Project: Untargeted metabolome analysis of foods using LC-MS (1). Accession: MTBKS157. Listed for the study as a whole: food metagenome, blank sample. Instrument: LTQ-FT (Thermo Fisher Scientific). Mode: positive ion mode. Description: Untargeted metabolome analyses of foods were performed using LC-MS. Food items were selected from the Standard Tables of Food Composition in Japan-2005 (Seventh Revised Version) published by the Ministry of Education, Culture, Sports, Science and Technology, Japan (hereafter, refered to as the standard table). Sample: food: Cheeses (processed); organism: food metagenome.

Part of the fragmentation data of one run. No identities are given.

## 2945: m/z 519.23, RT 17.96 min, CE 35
148.0623(26),
166.9016(10),
197.1811(52),
213.1214(48),
224.9886(170),
241.0853(152),
243.1400(90),
259.0770(730),
277.1277(701),
325.2219(28),
326.2396(98),
344.2992(22),
344.9279(10),
354.2239(999),
372.2594(245),
390.3488(15),
400.9756(16),
454.8134(24),
465.2610(21),
476.1215(11),
480.9954(43),
483.0971(296),
495.2415(42),
501.0417(434)

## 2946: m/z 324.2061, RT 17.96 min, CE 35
212.1425(15),
268.1383(999)

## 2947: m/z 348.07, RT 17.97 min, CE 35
118.9594(53),
130.1731(13),
136.0089(999),
147.0921(11),
148.0377(29),
196.8441(10),
200.8480(66),
216.1937(19),
231.9176(23),
235.0764(19),
236.1340(20),
258.2091(28),
263.9494(15),
268.0673(27),
292.2886(61),
302.0078(30),
325.7974(29),
330.1450(140),
331.1942(49),
338.2328(24),
339.2812(138)

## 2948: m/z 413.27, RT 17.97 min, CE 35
171.1483(92),
183.9476(45),
189.0688(65),
242.8434(18),
266.1967(17),
284.0939(125),
297.3658(48),
301.1502(999),
302.0583(56),
306.7874(20),
315.1237(14),
323.3734(31),
325.2555(18),
356.7327(17),
365.3163(19),
366.9673(61),
372.1412(17),
374.8194(11),
377.3264(17),
385.9390(12),
395.2350(219),
396.1833(94),
401.9061(24)

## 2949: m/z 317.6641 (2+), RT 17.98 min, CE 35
147.0143(21),
150.0752(29),
201.1081(252),
229.0569(488),
270.7499(34),
277.8665(15),
294.5940(119),
295.3772(34),
298.8269(21),
299.5843(24),
300.2839(48),
308.4762(290),
309.2456(142),
389.2696(13),
406.3132(999),
407.3603(12),
416.3438(13),
467.3911(11),
485.4614(104),
529.4826(23)

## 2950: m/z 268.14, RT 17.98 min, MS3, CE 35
212.1114(999),
252.1897(82)

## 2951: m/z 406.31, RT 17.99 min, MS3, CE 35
167.0598(19),
168.0137(19),
215.0269(29),
222.1367(14),
239.2523(118),
240.1856(169),
242.9014(35),
257.0899(106),
260.1115(655),
261.0722(594),
278.1322(999),
371.4005(22),
372.2327(18),
388.6031(25),
389.2978(87)

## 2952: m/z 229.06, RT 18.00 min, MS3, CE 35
201.1148(999)

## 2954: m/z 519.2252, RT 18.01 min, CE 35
213.1964(114),
224.9060(565),
241.1218(363),
243.0566(319),
259.2346(923),
277.0264(53),
326.2906(89),
354.0336(999),
372.3427(297),
458.4456(190),
464.7231(70),
465.5568(119),
483.0828(737),
501.1949(908)

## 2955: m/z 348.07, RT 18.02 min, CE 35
119.1096(31),
136.0252(999),
148.0291(63),
200.9919(28),
247.2019(62),
276.0991(19),
277.2472(37),
280.0406(26),
292.3272(43),
318.2315(13),
330.0590(90)

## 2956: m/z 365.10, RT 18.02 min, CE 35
113.0214(33),
170.0102(64),
203.0491(94),
305.2712(874),
306.0263(196),
329.1215(134),
347.2400(999)

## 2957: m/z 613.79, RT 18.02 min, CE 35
365.1777(141),
372.3282(111),
411.4379(93),
434.1161(97),
439.0240(471),
472.7728(155),
481.0036(90),
481.9957(427),
484.5819(239),
496.1146(348),
497.5829(452),
513.0881(735),
515.1831(133),
527.3566(206),
541.3967(497),
553.6791(416),
555.1150(126),
555.9265(999),
564.3900(953),
570.7906(53),
578.3747(174),
583.8859(107),
585.6149(97),
595.3829(305),
597.2584(319)

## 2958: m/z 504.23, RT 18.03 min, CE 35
245.0626(348),
260.2697(598),
339.3861(34),
358.1174(999),
371.2621(26),
461.1781(110),
468.0341(86),
469.3369(371),
486.3799(552),
487.2088(137)

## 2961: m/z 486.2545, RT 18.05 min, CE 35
179.1026(13),
183.0337(64),
193.1819(12),
194.8807(22),
209.1431(10),
211.2331(156),
213.0961(19),
216.0833(17),
225.9775(58),
241.0476(165),
258.1454(999),
259.1702(599),
276.1657(444),
304.8250(16),
321.2192(67),
323.1199(20),
339.2826(171),
366.2558(21),
371.3171(22),
373.2216(826),
388.3460(10),
440.3824(47),
451.7513(14),
468.2746(181),
469.3341(72)

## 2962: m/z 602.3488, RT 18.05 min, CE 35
213.8600(120),
243.2706(133),
243.9869(363),
261.1854(181),
325.1939(186),
343.3235(428),
357.1864(147),
358.1752(188),
375.2833(249),
408.1665(115),
411.2470(136),
426.3541(170),
435.3978(257),
436.3096(226),
439.2368(123),
443.4003(264),
453.3746(535),
454.3073(547),
456.2954(238),
457.3198(127),
471.1925(651),
474.2412(260),
489.3599(442),
546.2582(120),
566.1248(111),
567.3704(204),
584.3922(999),
585.4223(737)

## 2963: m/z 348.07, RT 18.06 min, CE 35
118.9159(42),
136.0020(999),
147.0441(15),
147.9545(59),
173.0119(22),
201.0134(63),
232.2379(10),
258.2053(13),
259.9331(11),
287.1788(11),
309.9046(16),
312.1166(22),
329.6510(47),
338.8341(32),
340.3959(139)

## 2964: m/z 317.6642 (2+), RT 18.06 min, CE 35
129.0476(15),
150.1380(24),
201.0509(263),
228.3859(31),
229.0189(495),
230.0717(16),
260.0379(13),
270.9609(42),
286.3370(23),
291.0169(17),
294.7042(213),
295.8198(12),
299.0190(12),
300.1255(86),
300.8535(15),
308.8983(502),
362.7636(19),
389.2704(14),
406.2699(999),
407.4232(23),
467.2199(23),
468.5838(18),
485.5339(89),
529.2382(25)

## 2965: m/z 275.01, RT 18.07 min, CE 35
162.9985(22),
185.0826(76),
186.7992(13),
219.0643(11),
230.8171(16),
233.9600(999)

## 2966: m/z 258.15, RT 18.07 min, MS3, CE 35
83.0592(58),
128.9519(473),
212.1165(480),
213.1109(16),
240.1491(999),
241.1766(79)

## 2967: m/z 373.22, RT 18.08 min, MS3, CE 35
198.1685(23),
225.9979(999),
258.1092(77),
259.2941(45),
276.0179(253),
355.3018(131),
356.3405(627)

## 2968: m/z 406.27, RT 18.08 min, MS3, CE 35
128.1832(55),
128.9570(28),
189.0244(12),
212.2169(39),
213.2469(30),
214.9378(108),
222.2257(108),
239.3864(132),
240.2306(218),
242.9724(53),
257.2222(324),
258.1778(19),
260.1153(982),
261.1361(999),
275.3221(34),
278.1739(981),
370.5174(67),
371.5838(28),
388.2040(86),
389.2388(357)

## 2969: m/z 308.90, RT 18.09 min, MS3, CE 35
128.8171(115),
132.9077(376),
146.9101(309),
149.9632(594),
201.2253(490),
229.1366(999),
258.0536(200),
261.6992(859),
262.3406(85),
278.1536(226),
285.1753(592),
295.1346(91),
300.1773(637)

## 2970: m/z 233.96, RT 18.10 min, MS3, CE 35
177.9215(20),
205.8546(999)

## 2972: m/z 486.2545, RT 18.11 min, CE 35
183.1045(28),
194.9342(24),
211.0575(129),
213.0182(23),
226.0142(35),
240.2075(19),
241.0788(107),
258.0929(832),
259.0614(595),
271.0041(12),
276.2322(342),
321.2544(36),
339.3099(122),
349.2230(13),
355.1915(32),
356.3691(31),
357.1572(20),
371.2511(21),
373.2833(999),
382.8893(34),
399.4806(30),
440.3005(42),
442.3724(15),
450.2441(12),
451.3603(13),
468.2365(167),
469.2676(53)

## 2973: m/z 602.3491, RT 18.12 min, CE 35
214.0216(121),
216.2075(127),
226.2378(314),
243.1069(203),
244.1050(800),
291.0499(133),
324.2768(153),
325.2150(406),
326.2057(120),
343.3691(125),
357.2440(236),
375.1972(303),
408.4973(173),
411.2834(199),
435.3443(240),
436.3488(289),
437.3058(160),
439.1866(161),
443.3223(175),
453.5246(819),
454.4218(367),
471.4308(532),
474.2119(253),
489.3621(418),
556.5118(233),
567.4785(300),
584.4449(539),
585.4764(999)

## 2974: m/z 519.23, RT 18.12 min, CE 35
148.0291(63),
194.9871(23),
197.0566(139),
207.8249(13),
212.1597(22),
225.0948(267),
240.9805(269),
242.9225(59),
259.0260(961),
277.1453(764),
326.0920(92),
354.1252(999),
372.2269(382),
399.9540(16),
400.8937(23),
403.0233(16),
412.4490(29),
420.4680(10),
428.0197(26),
431.3641(22),
437.3888(10),
454.9698(36),
465.0901(39),
481.2479(25),
483.0765(314),
483.8021(41),
501.2568(648),
502.1218(31)

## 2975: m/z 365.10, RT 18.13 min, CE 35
185.0757(52),
191.1957(19),
203.0900(182),
230.9846(28),
244.9664(34),
275.2369(75),
287.1485(30),
305.1303(999),
306.0946(28),
306.8725(24),
313.2273(12),
318.9255(14),
321.0661(13),
323.9964(19),
329.0323(12),
347.2368(750),
348.2892(82),
352.7298(20),
356.1736(48)

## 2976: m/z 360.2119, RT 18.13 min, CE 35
147.9714(62),
148.9476(38),
185.0519(163),
186.1113(196),
213.1161(712),
214.1285(999),
229.9586(18),
247.1306(17),
270.9259(11),
273.0636(17),
286.9310(14),
291.3355(11),
315.0281(16),
320.6927(54),
330.9764(15),
343.1501(27),
344.1530(31),
353.2684(20)

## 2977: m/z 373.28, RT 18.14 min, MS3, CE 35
157.0918(12),
181.0631(20),
198.1026(36),
226.1328(999),
257.6443(25),
258.2475(87),
259.2296(10),
276.1990(36),
286.3073(12),
337.8125(19),
355.3647(71),
356.3060(470)

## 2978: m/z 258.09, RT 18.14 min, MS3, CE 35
129.0665(427),
212.0684(804),
240.2106(999)

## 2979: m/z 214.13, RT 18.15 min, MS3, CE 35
185.2161(121),
186.0826(999)

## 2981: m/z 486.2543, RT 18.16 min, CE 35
149.9587(12),
183.0608(31),
211.1200(84),
213.1401(29),
223.0279(21),
226.2333(69),
241.1678(204),
258.1077(699),
259.0732(421),
276.1724(283),
321.3635(31),
339.2565(85),
353.1651(26),
354.9767(44),
356.3360(33),
357.1273(19),
373.2114(999),
383.1470(15),
388.3488(22),
396.0684(17),
398.0808(28),
399.3080(33),
411.4982(14),
426.0612(26),
440.0796(16),
467.6722(24),
468.3300(262),
469.2896(30)

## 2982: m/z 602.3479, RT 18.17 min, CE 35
226.2145(340),
244.1903(221),
297.1898(225),
322.3216(206),
325.2921(286),
337.2194(260),
342.2648(368),
343.2855(513),
357.3267(308),
375.2527(789),
408.4105(243),
410.9614(150),
425.3741(229),
426.2300(304),
436.3014(522),
443.2007(215),
453.2355(765),
454.2842(680),
471.3592(625),
473.9971(218),
489.3518(675),
549.7963(229),
556.4507(447),
566.4751(468),
567.5057(405),
568.7942(153),
584.4579(999),
585.4443(955)

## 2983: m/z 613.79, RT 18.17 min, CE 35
249.0768(346),
269.1691(133),
446.8848(233),
515.2470(449),
516.0609(839),
522.0956(515),
524.3896(869),
540.9194(570),
568.0190(162),
588.6993(228),
595.7114(839),
596.4750(290),
601.2309(999)

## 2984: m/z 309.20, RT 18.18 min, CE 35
110.9136(32),
128.9897(625),
134.9547(41),
157.0664(551),
193.1342(44),
218.7605(87),
235.2278(31),
243.9920(188),
245.0641(93),
272.9742(50),
290.7762(179),
291.7092(999),
301.1938(484)

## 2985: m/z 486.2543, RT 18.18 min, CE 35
163.0641(48),
194.8125(43),
241.1333(298),
242.1179(90),
258.0592(997),
259.1799(999),
260.2312(353),
276.1011(416),
277.2445(339),
322.3005(80),
340.2922(248),
347.1859(51),
355.0336(53),
356.4371(44),
357.2522(41),
359.2405(52),
371.3559(44),
372.2093(43),
373.2657(611),
374.2454(940),
400.2652(83),
403.8657(59),
412.8061(48),
442.6782(54),
452.2774(119),
469.1608(473),
470.4190(617),
471.4090(82)

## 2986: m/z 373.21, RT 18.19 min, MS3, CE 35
115.0719(41),
197.9144(82),
226.0572(999),
234.5526(43),
258.2775(31),
276.0497(47),
356.3136(451)

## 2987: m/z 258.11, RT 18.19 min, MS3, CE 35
82.9314(324),
129.0598(737),
130.0070(99),
147.9529(30),
212.1263(888),
240.1041(999)

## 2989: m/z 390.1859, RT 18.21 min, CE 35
128.8678(10),
130.0058(11),
148.0110(126),
201.1177(11),
224.9710(46),
243.0891(68),
326.3296(16),
334.2231(12),
354.1609(109),
372.1220(999),
381.3435(21)

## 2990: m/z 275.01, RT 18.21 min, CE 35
165.1461(13),
174.8907(16),
185.0557(10),
186.8693(37),
202.9062(39),
219.1696(17),
229.0192(23),
233.8826(999),
244.8757(13),
247.2135(15),
256.0329(14),
257.0898(89),
263.7883(19),
266.2767(50)

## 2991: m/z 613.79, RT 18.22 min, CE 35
365.2125(75),
421.1495(69),
453.3667(145),
455.2737(96),
465.9771(298),
481.9021(305),
494.2987(94),
495.1179(228),
514.4942(39),
515.3088(100),
518.0699(216),
524.1329(56),
555.1257(232),
566.2570(160),
567.4444(156),
575.1425(97),
577.1620(65),
577.9808(244),
594.8456(73),
595.6747(999),
596.3207(406),
597.3310(287)

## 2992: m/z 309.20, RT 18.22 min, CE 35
129.0304(832),
130.1165(168),
147.0644(166),
157.0205(999),
158.0229(76),
183.1289(28),
191.1542(66),
216.0581(88),
218.0058(125),
219.0695(58),
228.1197(23),
231.2481(152),
244.2042(312),
245.1021(35),
246.3076(60),
249.1430(73),
250.8959(25),
261.7827(71),
262.9605(396),
267.9521(164),
269.3129(57),
280.9554(54),
288.8173(43),
291.1746(886),
291.9930(347),
294.2837(145)

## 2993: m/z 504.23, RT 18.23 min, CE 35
185.1804(76),
245.1340(178),
260.0401(496),
312.9394(73),
339.9128(70),
358.1223(999),
363.1909(98),
365.9240(74),
372.3896(26),
415.7116(73),
464.7639(47),
467.3746(88),
468.2161(69),
469.4334(41),
486.3789(337)

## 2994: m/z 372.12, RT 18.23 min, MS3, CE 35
129.9895(60),
147.9496(767),
197.0384(135),
217.1790(56),
225.0247(505),
243.0821(60),
326.0181(229),
344.1928(74),
348.1704(168),
354.1273(999)

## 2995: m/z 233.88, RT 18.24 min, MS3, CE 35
205.8920(999)

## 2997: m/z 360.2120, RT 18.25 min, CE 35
147.9884(48),
185.1172(149),
213.0887(999),
325.4006(10),
342.1702(26),
343.0598(10),
351.0835(26)

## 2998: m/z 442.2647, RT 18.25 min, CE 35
213.0414(21),
230.1500(999),
395.9696(10),
423.3275(17),
424.3173(25)

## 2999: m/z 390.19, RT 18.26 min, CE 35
130.0274(21),
148.0172(133),
224.9752(46),
243.0821(68),
345.3934(16),
354.2004(115),
372.1549(999),
381.1963(41)

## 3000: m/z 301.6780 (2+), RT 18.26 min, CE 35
131.8698(28),
228.1539(31),
255.8432(27),
261.2596(20),
269.8182(37),
278.6413(58),
283.1329(29),
283.9664(84),
286.0121(12),
292.9440(999),
293.7808(24),
294.7237(17),
342.3264(29),
375.2027(38),
453.5663(16),
471.3954(424),
472.3844(14),
585.6556(16)

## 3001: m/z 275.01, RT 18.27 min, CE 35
138.1755(18),
145.8618(14),
157.0805(14),
175.0364(17),
176.8369(10),
184.9553(78),
203.0052(53),
218.1933(13),
231.2000(16),
233.9506(999),
249.3098(13),
256.2745(55),
263.8916(30)

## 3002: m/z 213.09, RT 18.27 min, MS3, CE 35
185.1009(999)
